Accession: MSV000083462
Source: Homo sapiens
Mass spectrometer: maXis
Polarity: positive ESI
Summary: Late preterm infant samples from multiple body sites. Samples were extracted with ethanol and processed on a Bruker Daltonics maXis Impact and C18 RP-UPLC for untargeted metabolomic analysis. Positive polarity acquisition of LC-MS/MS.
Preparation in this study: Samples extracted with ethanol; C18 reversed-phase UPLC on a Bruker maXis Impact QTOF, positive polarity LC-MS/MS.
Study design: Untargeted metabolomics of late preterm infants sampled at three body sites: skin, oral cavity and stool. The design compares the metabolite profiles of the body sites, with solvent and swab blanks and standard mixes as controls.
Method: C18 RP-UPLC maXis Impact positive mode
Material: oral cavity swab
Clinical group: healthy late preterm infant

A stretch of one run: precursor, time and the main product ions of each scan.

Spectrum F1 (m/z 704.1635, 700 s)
687.1434 (25), 686.8084 (19), 679.4634 (10), 621.4196 (11), 612.4197 (6), 561.3685 (6), 505.3380 (7), 503.3231 (7), 495.3232 (5), 467.3061 (7), 466.8072 (6), 447.2939 (10), 445.2756 (10), 438.7927 (8), 438.2881 (11), 409.2686 (6), 408.2601 (6), 389.2524 (8), 387.2358 (7), 380.2471 (6), 366.1375 (17), 365.1366 (100), 262.1355 (7), 261.1350 (8), 233.1762 (7), 174.0717 (6), 117.0920 (9), 115.0753 (12)

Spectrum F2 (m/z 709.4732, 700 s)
707.4966 (8), 707.1542 (14), 706.8193 (31), 706.4880 (66), 706.1516 (70), 705.8140 (55), 705.4750 (5), 688.1457 (8), 687.8080 (17), 687.4728 (43), 687.1391 (68), 686.8040 (53), 455.2589 (3), 447.2974 (3), 426.2312 (3), 367.1428 (4), 366.1406 (24), 365.1363 (100), 313.1978 (3), 232.1146 (4), 203.0919 (5)

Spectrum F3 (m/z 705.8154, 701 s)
705.8162 (100), 687.8098 (6), 687.4760 (16), 687.1400 (27), 686.8040 (28), 679.4639 (11), 621.4218 (4), 563.3792 (6), 525.3522 (4), 503.3193 (4), 496.3370 (4), 467.8134 (4), 467.3078 (5), 447.2952 (5), 445.2737 (6), 438.2894 (5), 437.2791 (5), 409.2659 (4), 389.2523 (5), 387.2348 (4), 380.2502 (6), 366.1387 (15), 365.1369 (65), 290.1593 (5), 261.1366 (4), 233.1740 (5), 175.1320 (4), 115.0752 (6)

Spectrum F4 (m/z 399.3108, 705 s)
399.3098 (100), 379.3116 (7), 133.9725 (7), 117.9601 (6), 116.9698 (6), 115.9645 (12)

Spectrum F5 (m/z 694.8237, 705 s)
692.7997 (84), 692.4626 (52), 692.1360 (50), 691.8052 (60), 691.4722 (50), 679.4564 (93), 621.4183 (66), 612.4173 (63), 583.3870 (54), 563.3767 (58), 554.3691 (68), 533.3414 (45), 505.3359 (100), 467.3147 (75), 447.2928 (70), 445.2801 (46), 438.2835 (70), 437.2873 (49), 409.2684 (49), 389.2532 (50), 387.2362 (43), 380.2461 (52), 233.1743 (49), 157.1238 (51), 117.0919 (79), 108.0863 (45), 99.0795 (73), 87.0451 (54)

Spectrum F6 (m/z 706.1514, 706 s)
706.1522 (100), 687.4772 (4), 687.1414 (5), 686.8060 (4), 680.4623 (2), 679.4622 (5), 621.4172 (3), 563.3774 (4), 554.3704 (2), 525.3513 (4), 505.3368 (5), 496.8353 (3), 496.3291 (5), 467.8118 (5), 467.3096 (4), 447.2929 (6), 445.2765 (2), 438.2904 (5), 409.2663 (6), 389.2520 (4), 380.2466 (4), 366.1400 (4), 365.1364 (22), 186.1252 (3), 175.1327 (2), 157.1214 (3), 117.0909 (4), 115.0761 (3)

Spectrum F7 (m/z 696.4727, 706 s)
696.4711 (100), 679.4662 (9), 621.4156 (5), 563.3784 (6), 525.3491 (7), 524.3489 (6), 496.3297 (12), 475.2893 (5), 467.3056 (12), 466.8011 (5), 466.3037 (7), 447.2986 (9), 445.2753 (6), 438.2887 (11), 437.2831 (5), 409.7693 (5), 409.2672 (10), 408.2592 (6), 394.2465 (5), 389.2508 (8), 380.2511 (7), 371.2419 (5), 342.2198 (5), 175.1313 (6), 157.1230 (6), 117.0930 (8), 115.0758 (6), 87.0438 (8)

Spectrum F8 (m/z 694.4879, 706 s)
692.1349 (43), 691.4577 (42), 680.8072 (55), 680.4631 (49), 679.4626 (47), 621.4170 (61), 563.3767 (52), 561.3616 (37), 554.3713 (46), 525.3448 (43), 505.3328 (83), 496.8262 (40), 496.3307 (68), 475.2838 (43), 467.8069 (35), 467.3130 (84), 447.2958 (58), 438.2854 (75), 437.2850 (45), 409.2678 (52), 389.2529 (75), 380.2436 (38), 249.0562 (39), 175.1348 (40), 157.1225 (68), 117.0914 (100), 115.0762 (37), 99.0816 (59)

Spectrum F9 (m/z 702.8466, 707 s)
679.4610 (61), 621.4183 (65), 563.3778 (52), 554.3749 (29), 525.8502 (34), 525.3542 (43), 505.3345 (53), 496.8332 (32), 496.3315 (55), 467.8102 (32), 467.3094 (82), 447.2944 (90), 438.7917 (46), 438.2901 (53), 437.2802 (32), 409.7690 (34), 409.2688 (70), 389.2504 (60), 380.2474 (64), 365.1354 (100), 313.1993 (28), 233.1758 (26), 186.1230 (34), 175.1323 (45), 157.1202 (25), 117.0906 (71), 115.0748 (28), 99.0822 (28)

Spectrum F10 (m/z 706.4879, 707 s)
706.4880 (100), 687.4719 (2), 687.1376 (3), 686.8051 (3), 679.4620 (5), 621.4187 (4), 563.3766 (4), 554.3769 (3), 525.3539 (4), 505.3352 (5), 496.3327 (5), 467.8116 (2), 467.3101 (5), 447.2952 (6), 438.7903 (3), 438.2884 (6), 409.7699 (2), 409.2679 (4), 389.2516 (4), 380.2463 (5), 366.1398 (3), 365.1360 (15), 351.2250 (3), 313.1999 (3), 186.1245 (2), 175.1322 (2), 117.0912 (4), 99.0819 (2)

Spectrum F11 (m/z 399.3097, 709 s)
399.3090 (100), 133.9719 (5), 115.9637 (18)

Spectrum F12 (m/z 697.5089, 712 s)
679.4609 (43), 621.4227 (37), 563.3804 (37), 525.8531 (27), 525.3552 (41), 505.3343 (66), 496.8297 (32), 496.3317 (74), 467.8137 (43), 467.3103 (100), 447.2926 (69), 438.7885 (47), 438.2899 (77), 409.7696 (37), 409.2685 (71), 389.2501 (52), 380.7470 (22), 380.2455 (69), 371.2440 (25), 351.2252 (31), 313.1995 (33), 233.1730 (32), 186.1246 (31), 175.1334 (56), 157.1238 (33), 157.1028 (27), 117.0910 (67), 87.0450 (25)

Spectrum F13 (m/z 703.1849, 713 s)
679.4630 (76), 621.4197 (68), 583.3961 (32), 563.3758 (61), 554.3702 (40), 525.8524 (33), 525.3531 (57), 505.3351 (71), 496.8323 (46), 496.3322 (69), 467.8109 (46), 467.3104 (89), 447.2934 (89), 438.7912 (52), 438.2893 (100), 409.7705 (40), 409.2668 (92), 389.2501 (69), 380.2471 (60), 371.2411 (32), 365.1372 (34), 351.2249 (34), 313.1989 (36), 233.1749 (34), 186.1242 (32), 175.1331 (43), 157.1217 (30), 117.0912 (48)

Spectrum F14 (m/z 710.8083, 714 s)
710.8141 (5), 708.1620 (6), 707.8257 (20), 707.4909 (58), 707.1569 (100), 706.8225 (22), 706.4850 (4), 366.1381 (6), 365.1362 (14)

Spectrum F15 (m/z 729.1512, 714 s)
726.1645 (10), 725.8380 (6), 725.4985 (13), 707.4955 (8), 707.1582 (35), 706.8204 (54), 706.4890 (100), 706.1527 (72)

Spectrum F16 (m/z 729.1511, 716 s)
726.4986 (5), 726.1662 (7), 725.8263 (14), 725.5001 (19), 707.8229 (5), 707.4920 (13), 707.1594 (34), 706.8243 (73), 706.4878 (100), 706.1517 (83)

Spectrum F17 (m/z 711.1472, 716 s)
711.1470 (14), 708.4896 (5), 708.1579 (20), 707.8256 (50), 707.4904 (100), 707.1550 (23), 706.8235 (9), 706.4848 (3), 679.4610 (5), 366.1408 (10), 365.1385 (12)

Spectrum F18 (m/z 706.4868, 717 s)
706.4872 (100), 680.4638 (1), 679.4604 (4), 621.4199 (3), 583.3934 (1), 563.3777 (3), 554.8761 (1), 554.3736 (2), 525.8542 (2), 525.3511 (3), 505.3356 (3), 496.8324 (2), 496.3300 (3), 467.8119 (2), 467.3105 (4), 447.2931 (4), 438.7900 (2), 438.2886 (4), 409.7702 (1), 409.2668 (4), 389.2512 (3), 380.2478 (3), 365.1357 (2), 351.2242 (1), 313.1992 (1), 186.1243 (1), 175.1328 (2), 117.0908 (2)

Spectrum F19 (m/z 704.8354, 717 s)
680.4614 (31), 679.4606 (87), 621.4192 (79), 583.3942 (31), 563.3767 (74), 554.3721 (49), 525.3530 (52), 505.3360 (81), 496.8318 (46), 496.3310 (75), 467.8111 (51), 467.3089 (90), 447.2928 (100), 438.7905 (46), 438.2878 (94), 409.7693 (37), 409.2671 (87), 389.2505 (72), 380.7498 (27), 380.2468 (67), 371.2412 (28), 365.1349 (32), 351.2254 (34), 313.1985 (29), 233.1744 (33), 186.1244 (35), 175.1325 (50), 117.0914 (58)

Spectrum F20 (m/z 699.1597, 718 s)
679.4626 (60), 621.4203 (64), 563.3777 (54), 554.3745 (36), 525.8549 (29), 525.3527 (49), 505.3350 (83), 496.8337 (36), 496.3307 (65), 467.8134 (54), 467.3102 (93), 447.2922 (84), 438.7924 (40), 438.2903 (100), 409.7687 (38), 409.2678 (89), 389.2517 (78), 380.2469 (62), 371.2412 (27), 351.2267 (40), 331.2088 (29), 313.1979 (31), 233.1736 (39), 215.1449 (26), 186.1236 (36), 175.1330 (67), 157.1049 (36), 117.0910 (72)

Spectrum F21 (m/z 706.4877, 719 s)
706.4879 (100), 680.4677 (1), 679.4626 (4), 621.4200 (3), 583.3939 (1), 563.3770 (3), 554.3732 (2), 525.8536 (2), 525.3516 (2), 505.3349 (3), 496.8332 (2), 496.3310 (4), 467.8109 (2), 467.3101 (4), 447.2928 (4), 438.7907 (2), 438.2883 (4), 409.7700 (1), 409.2687 (4), 389.2507 (3), 380.2462 (3), 365.1358 (2), 351.2268 (1), 313.1987 (1), 233.1751 (1), 186.1245 (1), 175.1328 (2), 117.0909 (2)

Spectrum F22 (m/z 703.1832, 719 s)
679.4613 (93), 621.4194 (77), 583.3928 (28), 563.3765 (64), 554.3735 (43), 525.8553 (31), 525.3528 (58), 505.3358 (71), 496.8317 (46), 496.3312 (83), 467.8120 (47), 467.3090 (93), 447.2935 (100), 438.7907 (46), 438.2887 (93), 409.7697 (41), 409.2676 (89), 389.2513 (74), 380.2467 (66), 371.2401 (26), 351.2250 (30), 331.2098 (26), 313.1985 (31), 233.1750 (26), 186.1242 (37), 175.1332 (43), 157.1037 (29), 117.0909 (53)

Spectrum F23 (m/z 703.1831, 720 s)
680.4653 (31), 679.4621 (90), 621.4190 (69), 583.3949 (31), 563.3764 (61), 554.8726 (27), 554.3737 (42), 525.8529 (33), 525.3530 (53), 505.3347 (73), 496.8335 (43), 496.3303 (80), 467.8117 (46), 467.3097 (98), 447.2926 (90), 438.7901 (50), 438.2887 (100), 409.7685 (37), 409.2676 (84), 389.2516 (75), 380.7474 (28), 380.2466 (62), 371.2404 (30), 351.2259 (30), 313.1976 (32), 233.1744 (29), 175.1327 (44), 117.0910 (51)

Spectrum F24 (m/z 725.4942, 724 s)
725.5018 (100), 707.1558 (12), 706.8211 (23), 706.4866 (36), 706.1534 (35), 679.4594 (4), 621.4169 (3), 619.4086 (3), 563.3729 (4), 525.3548 (3), 505.3319 (5), 503.3201 (3), 496.3332 (5), 495.3202 (3), 467.8180 (3), 467.3082 (7), 466.3058 (3), 447.2930 (5), 438.7890 (4), 438.2930 (7), 437.2802 (4), 409.2673 (5), 408.2612 (4), 389.2504 (5), 380.2490 (4), 261.1360 (3), 186.1248 (4), 115.0765 (4)

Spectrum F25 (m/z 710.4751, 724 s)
708.1599 (5), 707.8268 (14), 707.4915 (42), 707.1568 (77), 706.8221 (100), 706.4869 (13), 365.1359 (7)

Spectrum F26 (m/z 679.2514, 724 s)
367.1377 (3), 366.1393 (21), 365.1363 (100), 338.1096 (9), 337.1049 (46)

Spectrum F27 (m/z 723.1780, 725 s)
707.1547 (27), 706.8209 (28), 706.4868 (81), 706.1536 (100), 679.4604 (37), 621.4152 (30), 563.3837 (20), 554.3709 (23), 525.8541 (19), 525.3571 (21), 505.3359 (18), 496.3300 (17), 467.3116 (27), 466.3025 (17), 447.2911 (27), 445.2819 (19), 437.2816 (25), 409.2621 (27), 389.2508 (23), 387.2339 (20), 380.2470 (28), 371.2393 (17), 290.1552 (20), 186.1264 (24), 175.1318 (22), 157.1210 (20), 117.0903 (17), 115.0742 (25)

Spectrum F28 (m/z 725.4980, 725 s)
725.4985 (100), 707.1497 (7), 706.8207 (21), 706.4883 (37), 706.1509 (32), 679.4625 (6), 621.4224 (4), 563.3685 (3), 525.3497 (4), 505.3287 (3), 496.3317 (7), 495.3256 (3), 467.8140 (5), 467.3096 (7), 447.2897 (6), 445.2764 (3), 438.7868 (3), 438.2865 (6), 437.2783 (5), 409.7688 (4), 409.2670 (4), 387.2342 (3), 380.7483 (3), 380.2444 (5), 185.1159 (3), 117.0898 (3), 115.0736 (4), 99.0799 (4)

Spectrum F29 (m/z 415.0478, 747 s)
283.0273 (26), 257.0097 (4), 238.9990 (20), 230.9921 (5), 213.9826 (5), 212.9833 (22), 200.9881 (4), 195.0092 (8), 176.9960 (4), 168.9954 (4), 150.9844 (16), 150.0655 (7), 149.0595 (100), 105.0338 (47)

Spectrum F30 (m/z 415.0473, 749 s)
283.0248 (31), 265.0152 (6), 254.8906 (5), 240.0032 (5), 239.0006 (21), 230.9969 (7), 212.9836 (6), 195.0089 (8), 178.9992 (5), 177.0019 (6), 168.9930 (5), 151.9870 (6), 150.9845 (11), 150.0614 (6), 149.0603 (100), 106.0372 (8), 105.0337 (34)

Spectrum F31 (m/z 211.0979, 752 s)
150.0626 (4), 149.0608 (46), 106.0378 (6), 105.0347 (100), 95.0498 (13), 77.0404 (8)
